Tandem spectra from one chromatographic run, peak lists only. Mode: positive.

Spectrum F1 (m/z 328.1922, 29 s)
strong (>30%): 98.984 174.992 250.998 252.002 283.169 311.253 311.263

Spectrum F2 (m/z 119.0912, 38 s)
strong (>30%): 91.054 91.056 91.059 119.090 119.095
medium (5-30%): 59.052 59.067 59.072 59.079 60.042 60.050 60.076 65.040 87.108 91.110 102.127

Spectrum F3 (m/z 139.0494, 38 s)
strong (>30%): 121.035 121.041 139.048 139.052
medium (5-30%): 95.061 97.074 97.081 97.992 121.047

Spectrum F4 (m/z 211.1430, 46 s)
strong (>30%): 211.139 211.145
medium (5-30%): 118.093 149.061 153.091 169.102 194.151
weak (<5%): 199.228

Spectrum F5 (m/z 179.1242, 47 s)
strong (>30%): 179.122 179.127
medium (5-30%): 119.052 120.053 120.979
weak (<5%): 58.066

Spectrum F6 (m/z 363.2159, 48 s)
strong (>30%): 363.218
medium (5-30%): 59.067

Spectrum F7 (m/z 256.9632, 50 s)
strong (>30%): 256.965
medium (5-30%): 154.936 173.124 240.151
weak (<5%): 59.060

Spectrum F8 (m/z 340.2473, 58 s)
strong (>30%): 340.245
medium (5-30%): 323.259 323.348

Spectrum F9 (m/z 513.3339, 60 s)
strong (>30%): 513.328 513.332 513.335 513.338 513.341
medium (5-30%): 196.879 281.215 313.185 332.968 373.260 426.237 428.787 431.178 436.133 450.807 450.894 451.923 453.183 454.980 468.958 469.834 495.316 496.396 496.484 511.128 511.735 511.777

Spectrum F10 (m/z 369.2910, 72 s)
strong (>30%): 369.291 369.296
medium (5-30%): 59.062

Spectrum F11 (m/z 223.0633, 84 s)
strong (>30%): 207.026 207.030 207.034 223.064
medium (5-30%): 177.047 207.040
weak (<5%): 149.021 190.996 204.954 205.164 207.006

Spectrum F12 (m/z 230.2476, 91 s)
strong (>30%): 230.245 230.250
weak (<5%): 58.076 81.072 127.162 128.102 129.075 130.062 169.064 170.037 186.058 188.145 195.137 202.132 212.126 212.241 213.092 213.199

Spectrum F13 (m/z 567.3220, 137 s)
strong (>30%): 567.322
medium (5-30%): 544.323 544.342
weak (<5%): 255.303 508.278 509.211 509.431

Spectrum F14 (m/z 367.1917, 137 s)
strong (>30%): 367.193
medium (5-30%): 88.112 89.115
weak (<5%): 59.063

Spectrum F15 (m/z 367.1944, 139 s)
strong (>30%): 367.190 367.198
medium (5-30%): 88.112 89.119 350.313

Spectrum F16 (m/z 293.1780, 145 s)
strong (>30%): 293.175 293.180
weak (<5%): 115.044 128.951 134.073 135.122 168.092 183.111 191.077 193.098 197.132 209.116 210.165 215.964 233.047 235.155 237.100

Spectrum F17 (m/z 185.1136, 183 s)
strong (>30%): 185.113 185.117
medium (5-30%): 126.094 144.053 170.105
weak (<5%): 68.051 81.041

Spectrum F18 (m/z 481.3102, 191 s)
strong (>30%): 481.303 481.312
medium (5-30%): 340.290 420.251 463.304

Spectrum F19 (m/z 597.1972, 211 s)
strong (>30%): 597.196 597.203
medium (5-30%): 59.060 59.069 59.092 88.116 281.242 317.265 537.148 579.506 580.091

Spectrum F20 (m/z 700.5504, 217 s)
strong (>30%): 700.550
weak (<5%): 192.135 207.059

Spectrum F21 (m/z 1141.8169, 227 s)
strong (>30%): 1141.815 1141.829
medium (5-30%): 873.915 913.797 931.409 976.820 997.190 1017.733 1018.013 1019.262 1019.717 1028.829 1031.037

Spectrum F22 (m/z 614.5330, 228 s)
strong (>30%): 281.240 281.249 299.254 317.254 317.259 317.264 317.272 317.280 614.528 614.535
medium (5-30%): 597.489

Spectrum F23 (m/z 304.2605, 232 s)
strong (>30%): 304.261
medium (5-30%): 111.114 113.060 113.064 199.162 287.141 287.223

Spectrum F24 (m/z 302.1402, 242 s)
strong (>30%): 302.136
medium (5-30%): 59.060 241.982 285.182 285.259 285.283

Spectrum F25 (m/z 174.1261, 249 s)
strong (>30%): 174.124 174.127
medium (5-30%): 76.023 86.061 89.042 97.999 99.092 102.088 110.095 132.063 132.069 132.079 132.102 155.936 156.101 157.131 157.135 157.154 158.084 159.102

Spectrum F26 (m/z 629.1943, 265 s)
strong (>30%): 372.102 629.191 629.202
medium (5-30%): 223.062 371.096 372.107 446.113 594.150 612.159

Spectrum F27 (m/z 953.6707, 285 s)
strong (>30%): 953.665
medium (5-30%): 891.802
weak (<5%): 629.042

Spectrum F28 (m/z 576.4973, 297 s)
strong (>30%): 279.231 559.471 576.495 576.505
medium (5-30%): 279.221 279.236 541.458 559.454 559.477 559.494

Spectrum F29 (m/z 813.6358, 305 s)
strong (>30%): 813.631 813.647
medium (5-30%): 184.080

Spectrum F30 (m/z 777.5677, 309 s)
strong (>30%): 777.558 777.570
weak (<5%): 613.918 630.286 638.928 653.785 657.163 664.963 671.914 671.951 679.981 684.247 694.761

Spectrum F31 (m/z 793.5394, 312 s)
strong (>30%): 793.532 793.544
weak (<5%): 170.020

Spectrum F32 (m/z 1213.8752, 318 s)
strong (>30%): 1213.864 1213.873 1213.888
medium (5-30%): 60.061

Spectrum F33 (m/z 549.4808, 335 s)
strong (>30%): 549.477 549.487
medium (5-30%): 540.909 541.412

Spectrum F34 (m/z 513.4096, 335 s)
strong (>30%): 513.403 513.409
weak (<5%): 59.074 109.077 409.184 426.270

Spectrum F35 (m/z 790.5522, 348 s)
strong (>30%): 772.552 790.543 790.555 790.563
medium (5-30%): 184.071 772.505 772.528 772.540 772.568

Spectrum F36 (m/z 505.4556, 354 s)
strong (>30%): 505.450 505.459
medium (5-30%): 59.066 496.869 496.875 497.379

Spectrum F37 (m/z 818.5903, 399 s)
strong (>30%): 818.587 818.595
medium (5-30%): 184.072 800.549 800.581 800.589 800.605

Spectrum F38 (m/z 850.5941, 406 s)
strong (>30%): 850.587 850.599
medium (5-30%): 832.549 832.561 832.585 832.597
weak (<5%): 184.070

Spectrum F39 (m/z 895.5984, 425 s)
strong (>30%): 895.596 895.604
medium (5-30%): 833.943 892.786
weak (<5%): 184.074 692.573 729.877 747.062 749.180 774.819 791.862 807.135 812.873 833.539 833.678

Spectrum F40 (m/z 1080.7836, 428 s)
strong (>30%): 1080.771 1080.785 1080.799
medium (5-30%): 1018.817
weak (<5%): 658.912 1050.845 1051.267 1051.821 1059.331 1061.724 1062.810 1076.734 1077.406

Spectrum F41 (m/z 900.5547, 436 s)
strong (>30%): 623.489 623.496 623.510 883.512 883.524 900.551 900.560
medium (5-30%): 623.521 623.528 883.549

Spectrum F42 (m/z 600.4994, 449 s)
strong (>30%): 600.497 600.504
medium (5-30%): 314.274 583.508
weak (<5%): 59.067 191.139 452.835

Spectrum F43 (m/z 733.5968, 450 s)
strong (>30%): 675.527 675.542 675.549 675.560 675.567 733.592 733.607

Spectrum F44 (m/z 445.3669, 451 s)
strong (>30%): 445.361 445.367 445.373
medium (5-30%): 59.063 59.068 289.283 307.288 429.078

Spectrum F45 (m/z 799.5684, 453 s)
strong (>30%): 799.526 799.534 799.542 799.554 799.562 799.582
medium (5-30%): 799.474 799.490 799.502 799.514 799.594 799.618 799.993
weak (<5%): 799.658 799.698 799.945

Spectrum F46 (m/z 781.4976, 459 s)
strong (>30%): 781.492 781.504
weak (<5%): 166.057

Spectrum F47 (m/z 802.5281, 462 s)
strong (>30%): 802.516 802.532
medium (5-30%): 781.546 800.021

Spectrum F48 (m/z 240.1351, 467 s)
strong (>30%): 240.132 240.136
medium (5-30%): 60.049 127.084 127.087 180.974 223.120 223.147

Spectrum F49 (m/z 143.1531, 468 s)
strong (>30%): 101.105 143.154
medium (5-30%): 82.996 84.076 84.080 84.086 101.007 101.108 101.113 102.092 124.988

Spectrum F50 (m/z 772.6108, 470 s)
strong (>30%): 772.614
weak (<5%): 133.083 160.880 689.513 710.815 710.894 711.553 711.696 711.775 712.160 712.439 712.869 712.918 718.751

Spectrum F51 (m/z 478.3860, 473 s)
strong (>30%): 88.112 88.115 478.381 478.390

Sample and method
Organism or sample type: Homo sapiens
Preparation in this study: Plasma lipid extraction; UPLC (ACQUITY H-Class) coupled to TripleTOF 5600 mass spectrometer.
Sample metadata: material: plasma; clinical group: cervical cancer
Project: Comparable plasma lipid changes in patients with high-grade cervical intraepithelial neoplasia and patients with cervical cancer
